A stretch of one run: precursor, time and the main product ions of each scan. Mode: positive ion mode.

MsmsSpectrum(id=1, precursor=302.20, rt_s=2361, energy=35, mz_values=np.array([98.903, 140.832, 145.027, 158.882, 171.112, 199.841, 219.254, 243.086, 284.177, 285.173]), intensity_values=np.array([344, 653, 40, 273, 126, 42, 44, 1000, 97, 146]))

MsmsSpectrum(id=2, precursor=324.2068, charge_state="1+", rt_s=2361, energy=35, mz_values=np.array([268.216, 306.187]), intensity_values=np.array([1000, 28]))

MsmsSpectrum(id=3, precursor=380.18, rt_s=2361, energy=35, mz_values=np.array([166.175, 187.075, 214.908, 362.228]), intensity_values=np.array([37, 273, 1000, 149]))

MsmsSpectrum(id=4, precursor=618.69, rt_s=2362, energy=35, mz_values=np.array([527.520, 530.726, 567.333, 568.290, 576.953, 586.931, 588.654, 590.451, 599.924, 607.306]), intensity_values=np.array([455, 463, 1000, 454, 388, 532, 375, 625, 713, 425]))

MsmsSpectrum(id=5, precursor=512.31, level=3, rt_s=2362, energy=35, mz_values=np.array([238.332, 284.139, 361.231, 381.027, 394.320, 411.107, 473.780, 476.969, 494.336, 495.396]), intensity_values=np.array([122, 1000, 164, 49, 49, 122, 267, 100, 315, 154]))

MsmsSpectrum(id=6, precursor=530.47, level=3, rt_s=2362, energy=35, mz_values=np.array([212.499, 284.183, 330.237, 355.482, 399.184, 401.241, 477.599, 494.493, 502.241, 512.289]), intensity_values=np.array([106, 54, 117, 54, 480, 95, 198, 443, 53, 1000]))

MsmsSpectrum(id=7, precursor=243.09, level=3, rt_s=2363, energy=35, mz_values=np.array([84.899, 95.042, 98.892, 123.249, 140.799, 145.096, 157.116, 158.964, 198.712, 200.290]), intensity_values=np.array([43, 52, 660, 60, 1000, 294, 43, 765, 69, 41]))

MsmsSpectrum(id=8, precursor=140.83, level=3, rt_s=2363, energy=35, mz_values=np.array([112.940, 122.880]), intensity_values=np.array([420, 1000]))

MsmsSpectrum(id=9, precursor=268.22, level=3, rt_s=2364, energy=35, mz_values=np.array([212.038, 252.220]), intensity_values=np.array([1000, 98]))

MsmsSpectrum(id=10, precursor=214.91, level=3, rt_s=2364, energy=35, mz_values=np.array([187.153]), intensity_values=np.array([1000]))

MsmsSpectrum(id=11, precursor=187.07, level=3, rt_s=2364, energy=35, mz_values=np.array([71.931, 127.003, 142.085, 168.967, 169.929]), intensity_values=np.array([133, 127, 67, 1000, 113]))

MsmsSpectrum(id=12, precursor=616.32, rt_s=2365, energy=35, mz_values=np.array([201.034, 459.353, 460.331, 563.202, 564.402, 572.824, 576.702, 583.258, 590.201, 607.889]), intensity_values=np.array([261, 1000, 343, 236, 387, 303, 273, 262, 738, 232]))

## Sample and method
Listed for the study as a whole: food metagenome, blank sample
Instrument: LTQ-FT (Thermo Fisher Scientific)
Sample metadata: food: Pork sausage Vienna; organism: food metagenome
Title: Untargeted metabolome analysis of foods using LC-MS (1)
